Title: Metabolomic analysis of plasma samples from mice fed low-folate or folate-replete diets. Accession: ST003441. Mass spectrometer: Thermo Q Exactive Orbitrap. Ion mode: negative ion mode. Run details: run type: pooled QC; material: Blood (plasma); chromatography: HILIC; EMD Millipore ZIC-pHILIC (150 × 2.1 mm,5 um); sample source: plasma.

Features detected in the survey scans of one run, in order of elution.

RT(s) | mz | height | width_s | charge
941 | 315.849 | 1.7e4 | 31 | -
941 | 272.895 | 1.7e4 | 87 | -
941 | 510.877 | 1.6e4 | 62 | -
941 | 197.083 | 1.6e4 | 74 | -
942 | 254.982 | 2.9e4 | 14 | -
942 | 227.130 | 1.5e4 | 18 | -
942 | 228.916 | 1.5e4 | 59 | -
944 | 125.900 | 5.0e4 | 17 | -
944 | 137.941 | 2.6e4 | 66 | -
944 | 322.849 | 2.5e4 | 17 | -
944 | 358.839 | 2.1e4 | 14 | -
944 | 287.912 | 1.9e4 | 75 | -
945 | 282.856 | 1.1e5 | 17 | -
945 | 286.913 | 8.1e4 | 122 | -
945 | 407.903 | 7.4e4 | 59 | -
945 | 378.844 | 3.7e4 | 18 | -
945 | 474.844 | 2.8e4 | 18 | -
945 | 400.826 | 2.6e4 | 21 | -
945 | 466.870 | 2.5e4 | 30 | -
945 | 489.068 | 2.3e4 | 14 | -
945 | 395.870 | 1.6e4 | 11 | -
945 | 486.878 | 1.6e4 | 17 | -
945 | 268.072 | 1.6e4 | 41 | -
945 | 493.944 | 1.5e4 | 14 | -
946 | 208.935 | 1.3e5 | 140 | -
946 | 467.142 | 6.7e4 | 76 | -
946 | 118.942 | 3.8e4 | 22 | -
946 | 276.848 | 2.9e4 | 14 | -
946 | 273.892 | 2.3e4 | 62 | -
946 | 141.003 | 2.0e4 | 131 | -
946 | 388.821 | 1.8e4 | 21 | -
947 | 158.926 | 9.1e4 | 17 | -
947 | 388.893 | 4.0e4 | 23 | -
947 | 414.877 | 2.5e4 | 43 | -
947 | 471.963 | 2.3e4 | 14 | -
947 | 240.897 | 1.7e4 | 18 | -
947 | 316.848 | 1.6e4 | 31 | -
948 | 370.870 | 9.6e4 | 104 | 1
948 | 484.881 | 9.4e4 | 22 | 1
948 | 408.900 | 4.3e4 | 45 | -
948 | 254.885 | 2.7e4 | 33 | -
948 | 298.830 | 2.6e4 | 21 | -
948 | 562.859 | 2.5e4 | 29 | -
948 | 351.861 | 2.1e4 | 120 | -
948 | 544.847 | 1.6e4 | 22 | -
948 | 224.916 | 1.5e4 | 8 | -
950 | 293.892 | 7.7e4 | 172 | -
950 | 294.889 | 5.6e4 | 179 | -
950 | 396.867 | 4.5e4 | 29 | 1
950 | 430.837 | 3.0e4 | 41 | -
950 | 93.019 | 1.9e4 | 91 | -
951 | 135.945 | 6.0e4 | 103 | -
951 | 340.841 | 5.7e4 | 14 | -
951 | 411.091 | 5.6e4 | 87 | -
951 | 362.823 | 3.6e4 | 13 | -
951 | 545.119 | 1.9e4 | 54 | -
951 | 384.805 | 1.5e4 | 13 | -
952 | 210.932 | 5.4e4 | 123 | -
952 | 288.910 | 3.9e4 | 108 | -
952 | 390.951 | 2.4e4 | 48 | -
952 | 412.075 | 1.7e4 | 71 | -
952 | 356.906 | 1.7e4 | 7 | -
952 | 386.183 | 1.6e4 | 23 | -
953 | 265.149 | 5.8e4 | 140 | -
954 | 220.937 | 7.3e4 | 319 | -
954 | 79.957 | 2.4e4 | 122 | -
954 | 151.077 | 1.7e4 | 79 | -
954 | 294.913 | 1.5e4 | 15 | -
954 | 138.056 | 1.5e4 | 29 | -
956 | 172.952 | 2.8e4 | 23 | -
956 | 311.170 | 2.7e4 | 102 | -
957 | 172.965 | 2.8e4 | 69 | -
957 | 364.890 | 2.0e4 | 93 | -
957 | 97.030 | 1.5e4 | 48 | -
958 | 125.900 | 4.8e4 | 10 | -
959 | 214.833 | 2.3e4 | 163 | -
959 | 203.057 | 1.9e4 | 175 | -
959 | 415.846 | 1.6e4 | 56 | -
960 | 110.073 | 1.6e4 | 18 | -
960 | 105.020 | 1.5e4 | 17 | -
962 | 372.867 | 1.9e4 | 94 | -
962 | 400.870 | 1.7e4 | 19 | -
962 | 205.833 | 1.6e4 | 48 | -
962 | 418.849 | 1.6e4 | 11 | -
963 | 371.967 | 1.8e4 | 110 | -
963 | 179.057 | 1.7e4 | 18 | -
964 | 279.164 | 2.6e4 | 91 | -
964 | 175.955 | 2.0e4 | 230 | -
964 | 219.165 | 1.6e4 | 7 | -
967 | 174.963 | 7.0e4 | 238 | -
967 | 125.900 | 5.8e4 | 17 | -
967 | 330.923 | 2.4e4 | 146 | -
967 | 74.025 | 1.7e4 | 19 | -
967 | 94.030 | 1.7e4 | 86 | -
967 | 199.062 | 1.6e4 | 48 | -
968 | 94.978 | 3.3e4 | 23 | -
968 | 172.951 | 3.2e4 | 43 | -
968 | 105.056 | 1.6e4 | 11 | -
969 | 305.177 | 1.7e4 | 129 | -
970 | 312.901 | 4.3e4 | 214 | -
970 | 256.891 | 1.6e4 | 161 | -
970 | 209.935 | 1.5e4 | 63 | -
973 | 398.825 | 3.4e4 | 18 | -
973 | 356.905 | 1.6e4 | 13 | -
973 | 234.929 | 1.5e4 | 12 | -
973 | 360.878 | 1.5e4 | 47 | -
974 | 167.054 | 1.6e4 | 42 | -
976 | 343.065 | 2.9e4 | 117 | -
976 | 498.833 | 2.4e4 | 54 | -
976 | 268.072 | 1.9e4 | 31 | -
976 | 138.988 | 1.6e4 | 261 | -
977 | 214.934 | 1.7e4 | 45 | -
977 | 91.040 | 1.5e4 | 54 | -
979 | 251.948 | 1.9e4 | 53 | -
979 | 296.877 | 1.5e4 | 8 | -
980 | 125.900 | 5.4e4 | 10 | -
980 | 393.864 | 1.6e4 | 22 | -
980 | 191.057 | 1.5e4 | 53 | -
980 | 386.183 | 1.5e4 | 18 | -
982 | 232.937 | 3.0e4 | 103 | -
983 | 222.927 | 2.4e4 | 120 | -
983 | 510.877 | 1.8e4 | 22 | -
983 | 125.097 | 1.6e4 | 65 | -
985 | 152.072 | 1.8e4 | 152 | -
986 | 278.882 | 1.9e4 | 105 | -
986 | 135.030 | 1.6e4 | 64 | -
986 | 126.905 | 1.6e4 | 46 | -
986 | 234.159 | 1.5e4 | 16 | -
987 | 172.951 | 3.3e4 | 31 | -
988 | 125.900 | 4.3e4 | 7 | -
989 | 145.099 | 1.6e4 | 44 | -
991 | 224.916 | 1.7e4 | 10 | -
991 | 185.046 | 1.7e4 | 135 | -
991 | 242.873 | 1.6e4 | 28 | -
991 | 374.854 | 1.5e4 | 23 | -
992 | 95.005 | 1.5e4 | 134 | -
994 | 212.835 | 2.2e4 | 141 | -
994 | 205.072 | 1.6e4 | 12 | -
996 | 125.900 | 5.1e4 | 8 | -
996 | 240.144 | 1.5e4 | 18 | -
999 | 371.067 | 2.3e4 | 46 | -
999 | 93.019 | 1.5e4 | 13 | -
1000 | 250.948 | 1.1e5 | 233 | -
1000 | 392.865 | 7.1e4 | 186 | -
1002 | 268.072 | 1.5e4 | 24 | -
1003 | 294.135 | 1.5e4 | 8 | -
1004 | 182.956 | 2.3e4 | 206 | -
1006 | 414.847 | 5.6e4 | 202 | -
1006 | 125.900 | 5.4e4 | 19 | -
1006 | 159.103 | 1.5e4 | 33 | -
1006 | 269.213 | 1.5e4 | 13 | -
1008 | 105.020 | 1.6e4 | 93 | -
1009 | 269.104 | 1.5e4 | 52 | -
1010 | 336.869 | 4.8e4 | 115 | -
1010 | 172.951 | 2.9e4 | 33 | -
1010 | 278.929 | 1.8e4 | 7 | -
1010 | 181.959 | 1.7e4 | 115 | -
1011 | 332.898 | 2.4e4 | 102 | -
1011 | 316.883 | 1.8e4 | 65 | -
1011 | 255.919 | 1.7e4 | 15 | -
1011 | 153.031 | 1.5e4 | 40 | -
1014 | 330.861 | 1.6e4 | 34 | -
1014 | 96.960 | 1.5e4 | 12 | -
1016 | 313.932 | 5.0e4 | 126 | -
1016 | 256.915 | 1.7e4 | 65 | -
1017 | 321.896 | 1.8e4 | 133 | -
1017 | 236.174 | 1.7e4 | 99 | -
1017 | 227.130 | 1.5e4 | 54 | -
1019 | 125.900 | 5.5e4 | 8 | -
1020 | 158.977 | 2.0e4 | 187 | -
1021 | 314.887 | 1.1e5 | 209 | 1
1021 | 172.951 | 2.8e4 | 42 | -
1021 | 172.952 | 2.4e4 | 18 | -
1021 | 196.099 | 1.8e4 | 16 | -
1021 | 238.902 | 1.6e4 | 89 | -
1021 | 430.837 | 1.6e4 | 29 | -
1021 | 197.083 | 1.6e4 | 71 | -
1021 | 430.821 | 1.5e4 | 7 | -
1022 | 134.865 | 1.6e4 | 12 | -
1025 | 196.936 | 3.6e4 | 52 | -
1025 | 118.051 | 1.8e4 | 133 | -
1025 | 138.056 | 1.6e4 | 39 | -
1026 | 130.088 | 1.8e4 | 125 | -
1027 | 371.967 | 1.7e4 | 28 | -
1028 | 436.829 | 4.0e4 | 119 | -
1028 | 438.867 | 1.9e4 | 112 | -
1028 | 82.961 | 1.6e4 | 47 | -
1029 | 274.925 | 2.0e4 | 117 | -
1032 | 180.959 | 1.2e5 | 320 | -
1032 | 93.019 | 1.6e4 | 40 | -
1032 | 210.114 | 1.5e4 | 94 | -
1033 | 306.898 | 1.6e4 | 57 | -
1033 | 442.833 | 1.5e4 | 16 | -
1035 | 150.057 | 1.9e4 | 319 | -
1037 | 125.900 | 5.3e4 | 24 | -
1037 | 203.835 | 2.0e4 | 128 | -
1037 | 370.853 | 1.7e4 | 62 | -
1037 | 437.827 | 1.5e4 | 21 | -
1038 | 132.868 | 2.5e4 | 154 | -
1039 | 360.889 | 4.1e4 | 82 | -
